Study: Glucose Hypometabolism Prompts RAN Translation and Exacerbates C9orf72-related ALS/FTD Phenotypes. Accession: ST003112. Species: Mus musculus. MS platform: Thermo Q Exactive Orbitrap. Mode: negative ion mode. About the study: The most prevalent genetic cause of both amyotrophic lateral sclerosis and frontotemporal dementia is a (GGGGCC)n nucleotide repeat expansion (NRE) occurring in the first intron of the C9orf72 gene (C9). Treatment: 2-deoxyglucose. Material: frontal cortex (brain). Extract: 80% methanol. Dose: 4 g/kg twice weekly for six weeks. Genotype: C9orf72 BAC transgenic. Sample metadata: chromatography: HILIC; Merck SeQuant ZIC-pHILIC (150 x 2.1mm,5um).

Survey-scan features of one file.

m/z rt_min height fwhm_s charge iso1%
173.009 12.48 2.2e5 15 - -
404.052 12.48 1.8e5 14 - -
105.019 12.48 1.7e5 323 - -
140.976 12.48 1.4e5 15 - -
684.830 12.48 8.9e4 12 - -
608.836 12.48 6.9e4 23 - -
153.019 12.48 6.2e4 59 - -
232.902 12.48 5.9e4 14 - -
732.722 12.48 3.8e4 7 - -
246.073 12.48 3.4e4 11 - -
424.965 12.50 3.7e5 12 - -
252.018 12.50 2.7e5 12 - -
420.021 12.50 2.2e5 11 - -
117.015 12.50 1.9e5 11 - -
194.872 12.50 1.6e5 6 - -
147.023 12.50 9.4e4 7 - -
448.911 12.50 9.0e4 12 - -
96.975 12.50 8.7e4 19 - -
392.904 12.50 7.3e4 15 - -
383.026 12.50 7.2e4 10 - -
291.012 12.50 5.7e4 10 - -
234.008 12.50 5.2e4 6 - -
176.872 12.50 4.4e4 6 - -
214.996 12.52 3.3e5 12 - -
176.928 12.52 1.6e5 15 - -
115.076 12.52 9.7e4 329 - -
215.994 12.52 7.2e4 6 - -
546.888 12.52 6.3e4 12 - -
147.077 12.52 6.2e4 5 - -
171.020 12.52 5.0e4 18 - -
96.979 12.52 4.9e4 9 - -
97.101 12.52 4.6e4 12 - -
199.170 12.52 4.3e4 46 - -
171.077 12.52 4.1e4 48 - -
293.054 12.52 3.7e4 11 - -
185.118 12.52 3.5e4 36 - -
428.856 12.52 3.5e4 19 - -
261.028 12.54 1.7e5 16 - -
285.049 12.54 1.6e5 14 - -
171.066 12.54 6.9e4 323 - -
270.986 12.54 5.4e4 30 - -
131.091 12.54 5.0e4 47 - -
119.039 12.54 3.5e4 30 - -
397.889 12.54 3.5e4 16 - -
227.202 12.54 3.3e4 56 - -
103.040 12.56 1.8e5 29 - -
302.056 12.56 1.3e5 10 - -
342.983 12.56 6.9e4 6 - -
100.040 12.56 4.4e4 41 - -
96.987 12.56 3.7e4 19 - -
385.034 12.56 2.9e4 10 - -
116.986 12.58 1.2e5 14 - -
151.040 12.58 1.0e5 322 - -
454.976 12.58 7.6e4 15 - -
152.996 12.58 6.4e4 32 - -
116.983 12.58 6.3e4 49 - -
706.812 12.58 4.4e4 19 - -
251.996 12.58 3.8e4 11 - -
252.992 12.61 2.0e5 13 - -
289.115 12.61 9.4e4 10 - -
363.037 12.61 8.3e4 13 - -
158.046 12.61 4.9e4 44 - -
365.053 12.61 3.6e4 5 - -
158.127 12.61 3.3e4 46 - -
157.062 12.61 3.1e4 38 - -
180.059 12.61 2.8e4 5 - -
172.061 12.61 2.6e4 162 - -
185.057 12.61 2.4e4 38 - -
185.045 12.61 2.2e4 16 - -
304.991 12.63 9.9e4 30 - -
189.051 12.63 9.1e4 13 - -
287.995 12.63 6.6e4 19 - -
147.020 12.63 6.3e4 323 - -
117.056 12.63 6.2e4 300 - -
312.977 12.63 5.9e4 16 - -
458.853 12.63 4.1e4 29 - -
161.035 12.63 3.6e4 52 - -
168.030 12.63 3.4e4 36 - -
150.002 12.63 3.0e4 54 - -
165.055 12.63 2.9e4 41 - -
240.970 12.63 2.9e4 28 - -
113.044 12.63 2.6e4 25 - -
160.040 12.63 2.2e4 27 - -
356.999 12.65 3.6e5 16 1 11
190.018 12.65 1.1e5 20 - -
198.959 12.65 3.9e4 31 - -
135.050 12.65 3.2e4 57 - -
115.015 12.65 3.2e4 54 - -
152.046 12.65 3.1e4 42 - -
410.954 12.65 3.0e4 14 - -
89.002 12.65 2.9e4 57 - -
173.057 12.65 2.6e4 52 - -
119.000 12.65 2.2e4 17 - -
256.236 12.67 3.1e4 41 - -
245.012 12.67 2.8e4 13 - -
192.066 12.67 2.7e4 48 - -
125.047 12.67 2.6e4 38 - -
142.998 12.67 2.6e4 36 - -
178.884 12.67 2.1e4 20 - -
135.945 12.69 1.1e5 34 - -
266.967 12.69 1.0e5 15 - -
259.013 12.69 6.1e4 10 - -
250.145 12.69 4.5e4 44 - -
632.781 12.69 3.8e4 15 - -
168.066 12.69 2.4e4 37 - -
128.040 12.69 2.3e4 8 - -
279.566 12.71 1.5e5 14 2 21
199.001 12.71 5.7e4 17 - -
168.991 12.71 5.5e4 15 - -
139.007 12.71 5.0e4 32 - -
534.804 12.71 4.9e4 31 - -
296.977 12.71 4.8e4 14 - -
172.025 12.71 4.5e4 31 - -
89.047 12.71 2.8e4 13 - -
165.030 12.71 2.4e4 43 - -
273.007 12.73 2.9e5 14 1 11
174.017 12.73 8.7e4 36 - -
197.895 12.73 5.5e4 22 - -
444.091 12.73 2.7e4 10 - -
194.900 12.73 2.7e4 21 - -
436.827 12.73 2.5e4 10 - -
532.841 12.75 4.4e4 23 - -
137.940 12.75 3.8e4 24 - -
200.056 12.75 3.0e4 27 - -
238.892 12.75 2.8e4 15 - -
128.040 12.75 2.7e4 5 - -
482.102 12.75 2.6e4 12 - -
127.004 12.78 8.2e4 13 - -
474.812 12.78 3.7e4 22 - -
284.267 12.78 2.8e4 40 - -
244.022 12.78 2.5e4 18 - -
157.014 12.78 2.3e4 24 - -
163.003 12.78 2.2e4 33 - -
241.059 12.80 1.0e5 37 - -
158.910 12.80 3.8e4 13 - -
129.030 12.80 2.8e4 43 - -
138.031 12.80 2.5e4 37 - -
134.025 12.80 2.4e4 43 - -
630.818 12.80 2.2e4 15 - -
432.856 12.82 6.8e4 36 - -
402.080 12.82 3.1e4 8 - -
119.001 12.82 2.2e4 35 - -
387.010 12.84 3.2e5 13 1 10
402.995 12.84 1.7e5 14 - -
283.987 12.84 5.8e4 15 - -
454.838 12.84 4.1e4 21 - -
190.036 12.84 3.1e4 22 - -
202.943 12.84 3.1e4 24 - -
89.046 12.84 2.8e4 37 - -
169.050 12.84 2.5e4 41 - -
426.913 12.84 2.5e4 17 - -
128.039 12.84 2.3e4 19 - -
160.025 12.86 2.2e5 14 - -
122.025 12.86 2.0e5 5 1 10
125.900 12.86 6.7e4 17 - -
484.987 12.86 4.2e4 10 - -
137.986 12.86 2.9e4 33 - -
378.886 12.86 2.4e4 27 - -
435.119 12.88 2.6e5 14 - -
394.846 12.88 1.6e5 19 1 12
170.997 12.88 1.5e5 40 - -
314.065 12.88 6.7e4 14 - -
119.038 12.88 4.8e4 23 - -
454.813 12.88 2.4e4 12 - -
533.096 12.88 2.2e4 10 - -
319.043 12.90 2.2e5 13 1 10
352.890 12.90 1.2e5 22 - -
417.020 12.90 6.2e4 12 - -
434.864 12.90 3.8e4 31 - -
119.039 12.90 3.7e4 27 - -
142.014 12.90 2.3e4 37 - -
118.041 12.90 2.3e4 24 - -
147.049 12.90 2.2e4 12 - -
209.019 12.90 2.2e4 28 - -
208.018 12.93 7.7e4 36 - -
101.061 12.93 7.0e4 322 - -
96.945 12.93 3.4e4 8 - -
316.876 12.93 2.5e4 17 - -
271.105 12.93 2.2e4 20 - -
236.903 12.95 1.4e5 22 - -
374.846 12.95 8.0e4 15 - -
181.014 12.95 7.6e4 59 - -
96.973 12.95 6.5e4 17 - -
255.913 12.95 6.1e4 19 - -
256.910 12.95 4.7e4 21 - -
436.122 12.95 4.4e4 13 - -
346.947 12.95 3.5e4 18 - -
410.867 12.95 3.1e4 14 - -
256.917 12.95 2.7e4 18 - -
328.937 12.95 2.7e4 18 - -
425.080 12.97 2.5e5 14 1 16
136.033 12.97 1.1e5 33 - -
332.890 12.97 6.9e4 16 - -
523.057 12.97 4.7e4 13 - -
274.872 12.97 4.5e4 19 - -
220.046 12.97 4.4e4 13 - -
296.869 12.97 4.3e4 16 - -
298.931 12.97 2.7e4 23 - -
240.018 12.99 2.6e5 13 1 6
330.901 12.99 9.7e4 13 - -
